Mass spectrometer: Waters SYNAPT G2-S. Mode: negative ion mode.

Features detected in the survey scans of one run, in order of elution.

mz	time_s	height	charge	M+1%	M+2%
838.225	437	8.7e2	-	-	-
582.240	437	8.6e2	1	42	-
329.066	437	8.2e2	-	-	-
696.234	437	8.2e2	-	-	-
592.222	437	6.0e2	-	-	-
650.234	437	5.7e2	-	-	-
558.247	437	5.5e2	-	-	-
764.220	437	4.9e2	-	-	-
545.278	438	2.5e3	1	43	-
296.608	438	1.5e3	-	-	-
1087.556	438	1.1e3	-	-	-
628.247	438	1.0e3	-	-	-
459.166	438	1.0e3	-	-	-
663.337	438	6.4e2	-	-	-
310.931	438	4.5e2	-	-	-
313.119	439	2.8e3	-	-	-
237.111	439	2.3e3	-	-	-
510.288	439	2.2e3	-	-	-
375.185	439	2.0e3	1	19	-
471.242	439	1.9e3	1	35	-
397.166	439	1.0e3	-	-	-
421.259	439	7.7e2	-	-	-
809.411	439	4.7e2	-	-	-
309.082	441	3.6e3	1	22	-
691.347	441	2.9e3	1	37	18
351.217	441	2.2e3	-	-	-
279.124	441	1.1e3	-	-	-
327.218	441	7.2e2	-	-	-
552.297	441	7.1e2	-	-	-
885.543	441	6.9e2	-	-	-
251.130	441	6.4e2	-	-	-
539.321	441	5.0e2	-	-	-
345.228	442	3.6e3	-	-	-
478.316	442	2.6e3	-	-	-
112.986	442	2.2e3	-	-	-
367.212	442	1.9e3	1	25	-
717.346	442	1.9e3	1	37	-
288.619	442	1.6e3	2	45	-
248.961	442	1.4e3	-	-	-
542.314	442	8.1e2	-	-	-
